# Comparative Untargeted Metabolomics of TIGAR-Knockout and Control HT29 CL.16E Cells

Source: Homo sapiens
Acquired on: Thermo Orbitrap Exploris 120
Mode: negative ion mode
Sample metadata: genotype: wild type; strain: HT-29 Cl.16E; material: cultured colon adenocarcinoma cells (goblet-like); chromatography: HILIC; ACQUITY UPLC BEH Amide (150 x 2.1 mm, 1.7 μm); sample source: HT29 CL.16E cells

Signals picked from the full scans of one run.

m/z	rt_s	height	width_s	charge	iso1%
102.056	353	8.5e5	11	-	-
112.961	354	1.7e6	2	-	-
218.947	354	2.0e6	4	-	-
535.084	354	1.9e6	4	2	37
308.978	354	1.3e6	3	-	-
211.001	354	1.5e6	3	1	7
272.883	354	5.7e5	6	-	-
196.895	354	3.2e6	3	-	-
134.047	355	7.0e5	14	-	-
192.023	355	3.7e6	5	-	-
174.947	355	3.1e6	5	-	-
194.906	355	2.7e6	2	-	-
179.056	355	2.5e6	2	-	-
184.986	355	8.4e5	5	-	-
130.999	355	4.9e5	7	-	-
480.982	355	3.5e6	2	1	12
840.045	355	1.5e6	2	1	27
129.019	355	1.5e6	7	-	-
620.020	355	1.4e6	2	1	17
502.951	355	1.1e6	3	1	28
173.009	355	2.8e6	3	-	-
309.507	355	1.3e6	2	-	-
88.040	355	1.1e6	13	-	-
349.054	355	6.1e5	2	-	-
280.104	355	5.6e5	5	-	-
294.881	355	5.3e5	8	-	-
154.975	356	2.3e6	3	-	-
214.942	356	9.2e5	5	-	-
116.929	356	6.4e5	8	-	-
334.126	356	9.9e5	5	-	-
312.891	356	7.3e5	6	-	-
489.993	356	8.7e5	3	1	14
418.005	356	5.4e5	3	-	-
164.955	357	2.4e6	4	-	-
179.056	357	1.8e6	9	-	-
511.963	357	6.4e5	2	1	18
154.947	357	1.2e6	8	-	-
95.980	357	1.0e6	3	-	-
196.994	357	5.4e5	10	-	-
610.113	357	6.5e5	5	-	-
633.127	358	4.3e6	3	1	26
333.029	358	2.5e6	3	2	26
765.041	358	9.3e5	3	-	-
361.996	358	5.6e5	3	-	-
134.047	358	1.3e6	2	-	-
731.105	358	1.0e6	4	-	-
154.947	358	8.8e5	7	-	-
96.977	358	8.3e5	14	-	-
649.101	358	8.0e5	3	-	-
966.208	358	7.1e5	2	1	72
767.037	358	6.6e5	3	1	40
74.119	358	5.2e5	2	-	-
272.089	358	4.1e6	3	1	11
709.122	358	3.9e6	3	1	22
296.064	358	1.1e6	3	2	26
671.056	358	9.7e5	3	1	32
304.061	358	4.7e6	4	-	-
306.067	358	3.2e6	3	2	20
402.010	358	2.6e6	3	1	12
306.077	358	2.6e6	4	1	14
338.049	358	1.9e6	3	1	14
334.026	358	1.3e6	3	2	20
128.035	358	9.8e5	4	-	-
254.078	358	7.5e5	3	-	-
766.040	358	6.8e5	3	-	-
143.046	358	4.9e5	3	-	-
112.961	359	1.9e6	6	-	-
924.616	359	4.8e5	2	2	56
875.627	359	1.1e6	2	2	59
580.543	359	7.2e5	2	2	47
597.511	359	7.0e5	2	2	110
280.949	359	4.8e5	3	-	-
633.113	360	5.5e5	2	1	44
202.079	360	2.2e6	18	-	-
618.540	360	1.8e6	2	2	55
823.049	360	1.7e6	2	2	52
834.034	360	1.3e6	2	2	63
562.906	360	1.0e6	4	-	-
571.552	360	5.5e5	2	-	-
312.464	360	1.6e6	4	-	-
723.912	360	1.2e6	4	-	-
393.904	360	1.2e6	5	-	-
543.434	360	5.0e5	4	1	35
264.474	361	3.7e6	5	2	17
284.978	361	3.4e6	5	2	21
164.955	361	2.8e6	5	-	-
571.966	361	1.6e6	4	-	-
558.911	361	9.6e5	4	-	-
572.960	361	8.9e5	4	-	-
781.456	361	2.1e6	3	2	77
1034.953	361	8.5e5	4	1	44
285.977	361	5.5e5	4	2	41
528.458	361	5.8e6	4	1	27
410.914	361	3.7e6	5	1	17
549.940	361	2.2e6	4	1	22
647.917	361	1.1e6	4	1	24
538.949	361	1.1e6	3	2	45
535.946	361	5.1e5	4	2	38
626.436	361	5.0e5	3	-	-
570.964	361	6.4e6	5	-	-
